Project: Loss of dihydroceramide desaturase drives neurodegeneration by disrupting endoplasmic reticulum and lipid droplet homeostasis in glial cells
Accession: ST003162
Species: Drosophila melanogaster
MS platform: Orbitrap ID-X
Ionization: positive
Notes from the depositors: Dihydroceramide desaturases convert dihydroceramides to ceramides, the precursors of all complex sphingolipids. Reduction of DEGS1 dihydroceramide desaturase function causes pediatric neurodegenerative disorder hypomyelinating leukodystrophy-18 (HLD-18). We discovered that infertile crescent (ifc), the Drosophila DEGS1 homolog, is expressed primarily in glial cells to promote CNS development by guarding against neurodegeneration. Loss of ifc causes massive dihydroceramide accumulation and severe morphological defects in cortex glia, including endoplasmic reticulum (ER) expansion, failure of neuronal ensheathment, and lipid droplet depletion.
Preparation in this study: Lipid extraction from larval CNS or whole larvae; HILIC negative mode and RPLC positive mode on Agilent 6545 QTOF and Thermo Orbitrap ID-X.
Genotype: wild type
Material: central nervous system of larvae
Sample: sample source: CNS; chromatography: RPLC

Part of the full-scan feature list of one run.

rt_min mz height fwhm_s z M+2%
0.23 980.594 1.0e5 2 - -
0.23 744.452 1.0e5 2 - -
0.23 248.176 1.0e5 2 - -
0.23 295.249 9.9e4 2 - -
0.23 219.160 9.6e4 2 - -
0.23 293.234 9.5e4 3 - -
0.23 219.186 9.3e4 2 - -
0.23 239.187 9.3e4 2 - -
0.23 281.270 9.3e4 2 - -
0.23 288.243 9.2e4 3 - -
0.23 880.620 9.2e4 2 - -
0.23 600.468 9.2e4 2 - -
0.23 254.186 8.9e4 2 - -
0.23 321.265 8.6e4 3 - -
0.23 222.160 8.6e4 2 - -
0.23 341.305 8.6e4 3 - -
0.23 656.400 8.5e4 2 - -
0.23 267.218 8.5e4 2 - -
0.23 440.358 8.4e4 2 - -
0.23 688.520 8.2e4 3 - -
0.23 247.192 8.1e4 2 - -
0.23 238.191 7.8e4 2 - -
0.23 254.223 7.7e4 3 - -
0.23 207.149 7.7e4 2 - -
0.23 848.516 7.5e4 2 - -
0.23 250.191 7.5e4 2 - -
0.23 348.312 7.4e4 2 - -
0.23 276.207 7.4e4 2 - -
0.23 290.259 7.3e4 2 - -
0.23 220.181 7.2e4 3 - -
0.23 329.270 7.2e4 2 - -
0.23 263.187 6.9e4 2 - -
0.23 235.180 6.9e4 2 - -
0.23 209.176 6.5e4 2 - -
0.23 230.165 6.4e4 3 - -
0.23 211.155 6.4e4 3 - -
0.23 233.165 6.3e4 2 - -
0.23 256.181 6.3e4 3 - -
0.23 238.155 6.3e4 2 - -
0.23 294.218 6.1e4 2 - -
0.23 286.228 5.7e4 3 - -
0.23 238.228 5.6e4 3 - -
0.23 278.223 5.6e4 3 - -
0.23 281.197 5.1e4 2 - -
0.23 213.160 5.1e4 3 - -
0.23 291.218 5.0e4 2 - -
0.23 227.175 4.8e4 2 - -
0.23 357.301 4.0e4 3 - -
0.25 758.569 3.0e5 2 1 -
0.25 732.553 2.0e5 2 1 -
0.25 210.134 1.8e5 2 - -
0.25 716.522 8.6e4 2 - -
0.25 256.202 7.7e4 2 - -
0.25 237.171 7.4e4 3 - -
0.25 205.133 7.4e4 2 - -
0.25 220.144 4.9e4 2 - -
0.25 266.186 4.7e4 3 - -
0.25 240.171 4.2e4 3 - -
0.25 463.843 2.9e5 1 - -
0.25 489.806 2.3e5 1 - -
0.25 555.854 1.9e5 1 - -
0.25 521.772 7.8e4 2 - -
0.25 517.778 6.0e4 2 - -
0.26 271.917 2.5e5 1 - -
0.26 273.917 1.4e5 2 - -
0.26 588.723 1.0e5 2 - -
0.26 699.697 6.5e4 2 - -
0.26 270.920 6.3e4 2 - -
0.26 687.640 6.2e4 2 - -
0.26 243.019 5.1e4 1 - -
0.26 597.796 5.1e4 5 - -
0.26 331.951 4.3e4 1 - -
0.27 748.827 1.1e5 3 - -
0.27 786.774 4.1e4 3 - -
0.27 374.917 2.1e5 2 - -
0.27 550.881 2.0e5 3 - -
0.27 412.864 1.5e5 3 - -
0.27 528.899 1.3e5 2 - -
0.27 588.828 1.2e5 2 - -
0.27 726.845 1.1e5 2 - -
0.27 434.846 7.4e4 3 - -
0.27 704.863 7.3e4 2 - -
0.27 764.792 7.2e4 2 - -
0.27 610.810 6.4e4 3 - -
0.27 924.791 5.1e4 2 - -
0.27 902.809 4.6e4 2 - -
0.27 427.829 4.6e4 2 - -
0.27 408.855 3.9e4 3 - -
0.28 255.945 2.1e5 5 - -
0.28 390.882 1.8e5 2 - -
0.28 566.846 1.4e5 2 - -
0.28 462.967 1.4e5 5 1 -
0.28 405.847 1.1e5 6 - -
0.28 448.915 6.1e4 5 - -
0.28 420.920 5.7e4 5 - -
0.28 282.905 5.1e4 3 - -
0.28 742.810 4.9e4 2 - -
0.28 603.793 4.4e4 2 1 -
0.29 509.848 2.9e5 3 1 -
0.29 479.849 2.2e5 4 - -
